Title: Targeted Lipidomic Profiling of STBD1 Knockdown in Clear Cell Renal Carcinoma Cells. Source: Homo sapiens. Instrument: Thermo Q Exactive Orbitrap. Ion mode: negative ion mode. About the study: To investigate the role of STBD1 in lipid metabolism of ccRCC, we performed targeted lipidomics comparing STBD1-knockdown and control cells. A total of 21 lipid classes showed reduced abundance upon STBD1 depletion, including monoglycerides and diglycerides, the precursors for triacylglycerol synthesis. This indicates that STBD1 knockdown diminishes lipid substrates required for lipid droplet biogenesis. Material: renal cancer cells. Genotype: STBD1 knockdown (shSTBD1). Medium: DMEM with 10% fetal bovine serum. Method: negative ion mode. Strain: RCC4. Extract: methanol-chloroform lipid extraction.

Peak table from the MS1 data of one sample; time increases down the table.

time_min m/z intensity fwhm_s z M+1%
9.54 747.5655 1.1e5 5 - -
9.54 1229.4483 8.6e4 6 - -
9.54 598.4794 8.0e4 6 - -
9.54 671.3997 7.1e4 6 - -
9.54 204.3603 6.2e4 10 - -
9.54 713.5122 4.5e4 14 - -
9.54 247.1185 4.4e4 32 - -
9.56 922.5786 8.6e4 10 - -
9.56 1684.1693 8.1e4 11 1 110
9.56 633.5210 5.4e4 6 - -
9.56 213.1128 4.6e4 48 - -
9.59 1509.1092 8.9e4 6 - -
9.59 847.5826 6.8e4 18 - -
9.59 944.5691 5.1e4 11 - -
9.59 890.5480 3.9e4 14 - -
9.62 700.5279 2.1e5 13 - -
9.62 1534.1213 1.6e5 8 1 81
9.62 884.5035 1.0e5 6 1 51
9.62 960.5478 8.1e4 14 - -
9.62 857.8875 7.3e4 11 - -
9.62 803.6193 6.3e4 10 - -
9.62 858.9414 5.1e4 11 - -
9.62 930.5218 4.2e4 6 - -
9.62 207.7764 4.0e4 11 - -
9.64 888.5489 1.4e5 11 - -
9.64 758.4950 5.4e4 7 - -
9.64 1028.5363 4.4e4 6 - -
9.64 221.0242 4.2e4 10 - -
9.67 607.5540 1.6e5 7 - -
9.67 800.5593 1.2e5 6 1 66
9.67 1034.5545 9.3e4 10 1 75
9.67 956.5371 7.9e4 8 - -
9.67 1102.5412 4.2e4 7 - -
9.67 914.5519 3.2e4 7 - -
9.70 726.5882 2.0e5 6 - -
9.70 936.6625 1.2e5 6 1 92
9.70 1009.5447 4.2e4 8 - -
9.70 660.4974 3.9e4 7 - -
9.70 945.5696 3.7e4 8 - -
9.70 242.9434 2.3e4 6 - -
9.73 789.5845 1.5e5 10 - -
9.73 754.5390 1.2e5 10 1 36
9.73 862.5969 1.2e5 11 1 52
9.73 864.6361 9.7e4 10 1 53
9.73 1571.1064 9.1e4 6 - -
9.73 886.5660 8.6e4 8 1 74
9.73 826.5967 5.4e4 11 - -
9.73 233.1027 3.6e4 18 - -
9.73 491.3598 3.6e4 19 - -
9.73 250.9813 2.4e4 6 - -
9.75 1502.1173 1.8e5 10 1 96
9.75 924.5954 1.4e5 10 - -
9.75 1435.0573 1.1e5 7 - -
9.75 1476.1014 1.0e5 8 1 99
9.75 920.4858 9.2e4 7 1 67
9.75 774.4835 8.9e4 8 - -
9.75 213.0766 2.9e4 60 - -
9.75 225.1127 2.6e4 8 - -
9.75 215.1650 2.6e4 10 - -
9.78 271.2281 8.3e4 709 - -
9.78 846.4819 6.0e4 11 - -
9.78 859.6165 5.7e4 11 - -
9.78 1526.1183 5.4e4 6 - -
9.78 1596.1189 5.0e4 18 1 69
9.78 845.6006 3.9e4 10 - -
9.78 219.0871 2.2e4 18 - -
9.81 1460.0700 1.7e5 10 1 90
9.81 1528.1316 1.3e5 13 1 70
9.81 1485.0726 8.6e4 6 - -
9.81 824.4987 8.3e4 10 - -
9.81 1482.0536 7.6e4 8 1 79
9.81 265.1480 7.1e4 48 - -
9.81 1553.1364 5.9e4 8 - -
9.81 853.6449 5.0e4 11 - -
9.81 281.2490 4.8e4 13 - -
9.81 1494.0879 4.3e4 7 - -
9.81 1468.0714 4.0e4 8 - -
9.81 267.1967 3.4e4 15 - -
9.81 896.4980 3.2e4 18 - -
9.81 257.1394 2.5e4 13 - -
9.83 1532.0692 1.6e5 8 1 70
9.83 1554.1428 9.7e4 8 1 43
9.83 866.4637 7.8e4 7 - -
9.83 851.5164 3.8e4 10 - -
9.83 971.5066 3.7e4 13 - -
9.83 970.5009 3.7e4 10 - -
9.83 239.1287 3.1e4 44 - -
9.86 1508.0653 2.0e5 10 1 92
9.86 741.5386 1.4e5 8 - -
9.86 842.4646 1.2e5 13 1 55
9.86 940.4846 7.4e4 18 - -
9.86 719.6486 7.0e4 6 - -
9.86 227.1285 4.6e4 32 - -
9.86 295.2279 3.9e4 10 - -
9.86 215.0920 3.2e4 28 - -
9.86 237.1080 2.4e4 16 - -
9.89 712.5288 1.6e5 19 - -
9.89 872.4985 1.6e5 11 1 44
9.89 231.9313 1.4e5 53 - -
9.89 743.6122 8.6e4 10 - -
9.89 826.5014 7.1e4 11 - -
9.89 840.5139 6.8e4 10 - -
9.89 863.5651 4.0e4 10 - -
9.89 799.6126 3.9e4 23 - -
9.89 1001.4556 3.5e4 15 - -
9.89 852.5751 2.4e4 15 - -
9.91 800.4982 2.1e5 13 1 54
9.91 827.5177 1.4e5 8 1 38
9.91 727.5477 1.1e5 10 - -
9.91 1576.0524 6.6e4 13 - -
9.91 802.5973 6.5e4 27 - -
9.91 1008.4718 4.5e4 6 - -
9.91 907.6263 4.4e4 11 - -
9.91 1559.0864 4.3e4 6 1 127
9.91 933.4664 3.6e4 10 - -
9.91 936.4722 3.6e4 13 1 75
9.91 862.4920 3.2e4 11 - -
9.94 946.5020 1.9e5 13 1 56
9.94 688.5275 7.0e4 13 1 40
9.94 1282.0662 5.5e4 8 1 87
9.94 967.5708 5.3e4 8 - -
9.94 1034.5545 3.7e4 15 - -
9.94 870.4843 3.1e4 11 - -
9.94 203.0598 2.3e4 24 - -
9.94 241.1080 2.0e4 18 - -
9.97 830.5552 1.3e5 7 1 36
9.97 581.5268 1.2e5 6 1 37
9.97 683.4435 1.1e5 6 - -
9.97 673.4140 1.0e5 5 - -
9.97 628.5528 8.5e4 6 1 39
9.97 610.5230 7.2e4 6 - -
9.97 1014.4876 6.9e4 10 1 68
9.97 832.7034 6.8e4 6 - -
9.97 696.5086 4.7e4 6 - -
9.97 941.5538 4.6e4 16 - -
9.97 473.3049 2.2e4 11 - -
9.97 760.5143 2.1e4 18 - -
9.99 819.7342 1.6e5 8 1 50
9.99 943.7399 1.2e5 8 1 61
9.99 713.5333 8.5e4 21 - -
9.99 846.7540 7.4e4 7 1 64
9.99 829.5796 5.7e4 21 - -
9.99 898.5391 2.7e4 15 - -
9.99 806.5368 2.4e4 10 - -
9.99 229.1805 2.1e4 13 - -
9.99 471.3329 1.9e4 19 - -
9.99 920.4847 1.9e4 11 - -
9.99 487.3218 1.8e4 15 - -
9.99 253.1441 1.8e4 11 - -
9.99 239.1649 1.7e4 15 - -
10.02 738.5447 1.8e5 11 - -
10.02 978.5065 1.2e5 10 1 67
10.02 243.1600 6.1e4 222 - -
10.02 1541.0730 6.0e4 5 1 50
10.02 1549.1447 5.2e4 5 - -
10.02 972.4890 4.2e4 7 1 50
10.02 1046.4942 3.6e4 10 1 84
10.02 846.5801 3.4e4 10 - -
10.02 968.4774 3.2e4 8 - -
10.02 213.1492 2.9e4 16 - -
10.02 387.2391 2.4e4 29 - -
10.02 890.6286 2.3e4 13 - -
10.02 796.5921 2.1e4 11 - -
10.02 228.1603 1.9e4 18 - -
10.02 222.1576 1.7e4 10 - -
10.05 838.5963 1.9e5 11 1 51
10.05 924.5956 1.5e5 11 1 56
10.05 832.5051 1.1e5 10 1 58
10.05 1518.0896 9.2e4 11 1 100
10.05 924.5545 7.5e4 11 1 43
10.05 904.5001 6.1e4 8 - -
10.05 859.5223 6.0e4 8 - -
10.05 992.5841 5.3e4 13 1 62
10.05 900.4906 4.5e4 8 1 57
10.05 845.5430 3.6e4 7 - -
10.05 1516.1355 2.9e4 16 - -
10.05 702.5166 2.5e4 8 - -
10.05 241.9462 2.2e4 21 - -
10.08 856.5690 1.9e5 13 1 47
10.08 954.5665 1.2e5 15 1 50
10.08 792.5161 9.6e4 8 1 68
10.08 800.5592 7.3e4 10 1 53
10.08 1022.5539 5.0e4 15 1 54
10.08 810.6573 4.1e4 8 - -
10.08 812.6562 3.5e4 8 - -
10.08 205.9879 1.7e4 16 - -
10.08 229.9204 1.6e4 13 - -
10.10 912.5951 1.9e5 11 1 44
10.10 1262.8182 1.9e5 7 - -
10.10 808.5633 6.6e4 15 1 51
10.10 980.5818 5.5e4 13 1 50
10.10 860.5039 3.5e4 11 - -
10.10 876.5502 3.4e4 13 - -
10.10 934.6146 3.1e4 27 - -
10.10 944.5371 2.5e4 8 - -
10.10 970.5507 2.5e4 10 - -
10.10 485.3489 2.1e4 15 - -
10.10 1060.5722 1.9e4 10 - -
10.13 842.5945 1.6e5 7 - -
10.13 892.6442 7.3e4 13 1 55
10.13 316.9480 5.9e4 16 - -
10.13 610.5421 5.7e4 8 - -
10.13 755.5465 4.8e4 7 - -
10.13 882.5839 4.6e4 13 1 54
10.13 968.5423 4.6e4 13 - -
10.13 950.6116 4.4e4 19 1 42
10.13 255.1964 2.3e4 31 - -
10.16 850.6417 1.7e5 7 1 50
10.16 613.5165 1.4e5 7 1 45
10.16 900.5549 1.4e5 13 1 55
10.16 1124.7320 7.6e4 7 1 77
10.16 248.9601 6.6e4 27 - -
10.16 800.6250 4.3e4 11 - -
10.16 801.6296 4.2e4 6 - -
10.16 220.1465 4.0e4 40 - -
10.16 890.5291 3.4e4 8 - -
10.16 310.9313 2.5e4 11 - -
10.16 784.5854 2.5e4 11 - -
10.16 229.1079 2.1e4 50 - -
10.16 823.5432 2.0e4 7 - -
10.16 894.5396 1.8e4 8 - -
10.18 959.5845 1.0e5 8 1 46
10.18 242.9434 3.1e4 24 - -
10.21 912.5349 1.6e5 11 1 65
10.21 1440.8949 1.3e5 8 1 79
10.21 730.5756 1.2e5 11 - -
10.21 361.1636 6.5e4 21 - -
10.21 916.5432 6.4e4 10 1 63
10.21 704.5607 5.8e4 13 1 40
10.21 626.5364 3.2e4 6 - -
10.21 906.5166 3.1e4 8 1 63
10.21 904.5730 2.5e4 16 1 72
10.21 828.6126 2.5e4 55 - -
10.21 974.5025 2.3e4 8 - -
10.21 327.2177 2.0e4 16 - -
10.21 847.5500 1.7e4 15 - -
10.24 780.5682 1.9e5 11 1 62
10.24 994.5585 1.4e5 10 1 53
10.24 704.5236 1.2e5 6 1 36
10.24 848.5544 1.0e5 11 1 47
10.24 980.5216 7.4e4 13 1 60
10.24 870.5629 6.7e4 11 1 76
10.24 256.9550 6.4e4 29 - -
10.24 1522.1589 5.6e4 6 1 100
10.24 1332.8221 5.5e4 6 - -
10.24 1062.5461 5.1e4 10 1 77
10.24 984.5294 4.6e4 11 1 47
10.24 1048.5082 3.3e4 13 - -
10.24 861.5400 3.0e4 10 1 46
10.24 1056.5296 2.8e4 6 - -
10.24 855.6602 2.6e4 6 - -
10.24 209.0816 1.8e4 13 - -
10.26 792.5538 1.6e5 10 1 52
10.26 1237.8148 1.5e5 8 1 86
10.26 742.5018 1.2e5 8 - -
10.26 908.5991 7.5e4 10 1 67
10.26 988.5411 4.1e4 13 - -
10.26 1244.7495 3.5e4 6 - -
10.26 384.9356 3.4e4 37 - -
10.26 1536.1933 3.2e4 8 1 128
10.26 860.5431 3.1e4 6 - -
10.26 910.6459 2.8e4 8 - -
10.26 942.5502 2.6e4 13 - -
10.26 1604.1845 2.5e4 10 - -
10.26 269.1759 2.2e4 26 - -
10.26 309.1710 1.6e4 24 - -
10.29 884.5984 1.9e5 13 1 44
10.29 904.5307 1.2e5 6 - -
10.29 786.6102 8.9e4 6 - -
10.29 739.5481 8.6e4 13 - -
10.29 952.5867 6.6e4 10 1 59
10.29 731.5787 6.2e4 17 - -
10.29 826.5136 4.1e4 10 - -
10.29 920.5541 3.6e4 17 1 66
10.29 229.9202 2.1e4 19 - -
10.29 229.1807 2.0e4 22 - -
10.32 801.5747 1.1e5 8 - -
10.32 1446.1282 9.3e4 10 1 95
10.32 1150.7465 7.3e4 15 - -
10.32 633.5580 6.2e4 6 - -
10.32 868.6351 5.4e4 10 - -
10.32 1479.9157 4.8e4 6 - -
10.32 892.5298 3.1e4 34 - -
10.32 794.6095 3.1e4 17 - -
10.32 894.4622 3.0e4 13 - -
10.32 756.5889 2.9e4 16 - -
10.32 272.2311 2.1e4 14 - -
10.32 227.1651 1.6e4 23 - -
10.34 904.4907 1.7e5 13 1 41
10.34 758.4875 1.7e5 13 1 40
10.34 294.1792 1.6e5 187 - -
10.34 830.4872 1.2e5 9 1 50
10.34 1424.0479 1.0e5 8 1 83
10.34 785.5074 9.7e4 14 1 42
10.34 700.5798 8.1e4 8 - -
10.34 870.6241 7.5e4 11 1 59
10.34 301.1662 7.4e4 10 - -
10.34 898.4742 6.8e4 13 1 57
10.34 866.5158 6.5e4 10 - -
10.34 972.4774 5.1e4 13 1 55
10.34 814.5108 4.4e4 8 1 73
10.34 890.5903 4.2e4 11 - -
10.34 1473.1473 3.8e4 6 1 74
10.34 421.2268 3.6e4 22 - -
10.34 215.1650 3.1e4 71 - -
10.34 241.1444 2.8e4 18 - -
10.34 243.1236 2.8e4 63 - -
10.34 457.3173 2.7e4 14 - -
10.34 269.1551 2.2e4 25 - -
10.34 790.4998 2.0e4 8 - -
10.34 257.1394 1.7e4 17 - -
10.37 1402.0635 2.0e5 8 1 73
10.37 1502.0897 1.4e5 6 1 82
10.37 1474.0614 1.3e5 8 1 96
10.37 236.1051 1.3e5 196 - -
10.37 824.5434 1.1e5 11 1 39
10.37 1452.8949 1.0e5 6 1 85
10.37 800.4538 8.4e4 9 1 56
10.37 850.4688 8.2e4 6 - -
10.37 1496.1394 7.6e4 8 1 62
10.37 848.5167 5.3e4 8 - -
10.37 655.3505 4.7e4 6 - -
10.37 751.6565 3.7e4 6 - -
10.37 699.6258 3.2e4 6 - -
10.37 255.1601 3.2e4 34 - -
10.37 701.4331 2.7e4 6 - -
10.37 768.4814 2.6e4 11 - -
10.37 820.4861 2.6e4 11 - -
10.37 1016.4764 2.4e4 9 - -
10.37 1365.9747 1.9e4 45 - -
10.40 808.5030 1.4e5 11 1 51
10.40 954.5064 1.2e5 11 1 44
10.40 1478.0942 1.1e5 8 1 106
10.40 750.4741 1.0e5 6 - -
10.40 880.5022 9.1e4 9 1 48
10.40 1500.0772 8.0e4 8 1 94
10.40 826.4753 6.3e4 14 1 58
10.40 1528.1071 6.1e4 8 1 121
10.40 1428.0785 5.9e4 8 1 91
10.40 1525.0794 5.2e4 6 - -
10.40 948.4904 4.9e4 8 1 50
10.40 367.2643 4.6e4 31 - -
10.40 781.5645 4.2e4 9 - -
10.40 827.5897 4.2e4 11 - -
10.40 895.4669 4.1e4 6 - -
10.40 473.3064 2.9e4 55 - -
10.40 487.3219 2.4e4 21 - -
10.40 230.9554 2.1e4 11 - -
10.42 962.6785 1.8e5 6 1 64
10.42 835.5220 1.1e5 11 - -
10.42 988.6938 1.0e5 6 1 72
10.42 876.4898 6.9e4 11 - -
10.42 285.2072 5.7e4 37 - -
10.42 1022.4937 4.5e4 11 - -
10.42 255.8220 2.7e4 13 - -
10.42 341.2699 2.4e4 56 - -
10.42 853.4921 2.4e4 14 - -
10.42 239.2092 2.3e4 8 - -
10.42 239.0922 1.8e4 21 - -
10.42 214.1445 1.7e4 13 - -
10.45 912.5353 1.7e5 8 - -
10.45 862.5193 1.6e5 8 1 49
10.45 934.6548 1.2e5 14 1 67
10.45 629.4812 1.0e5 6 - -
10.45 930.5064 7.6e4 8 1 49
10.45 744.5163 4.5e4 8 - -
10.45 981.5263 3.5e4 6 - -
10.45 902.5060 3.4e4 6 - -
10.45 1450.0628 3.4e4 9 1 102
10.45 966.4616 3.3e4 14 - -
10.45 1265.9808 2.2e4 11 - -
10.48 1249.8144 1.3e5 6 1 68
10.48 790.5619 1.1e5 13 1 56
10.48 784.5041 6.5e4 6 - -
10.48 976.6271 5.1e4 11 - -
10.48 221.8422 3.7e4 29 - -
10.48 974.4986 3.2e4 8 - -
10.48 940.5506 2.2e4 10 - -
10.48 241.9462 2.1e4 24 - -
10.48 289.8857 1.6e4 22 - -
10.50 838.5183 1.4e5 10 1 48
10.50 316.9479 5.3e4 11 - -
10.50 201.9404 2.0e4 11 - -
10.50 314.2417 1.9e4 13 - -
10.53 942.5661 1.8e5 8 1 53
10.53 655.4968 8.9e4 8 1 36
10.53 1010.5541 7.8e4 8 - -
10.53 906.5057 6.3e4 8 1 48
10.53 1152.7622 4.4e4 8 - -
10.53 760.5061 4.1e4 6 - -
10.53 797.5671 3.6e4 8 - -
10.53 1488.1366 2.9e4 13 - -
10.53 968.7034 2.0e4 11 - -
10.56 746.5708 7.2e4 9 - -
10.56 588.5129 5.1e4 6 - -
10.56 798.5625 5.0e4 8 - -
10.56 956.5221 4.0e4 8 - -
10.56 934.5345 2.0e4 6 - -
10.56 345.1920 1.7e4 11 - -
10.58 888.5340 1.1e5 8 1 49
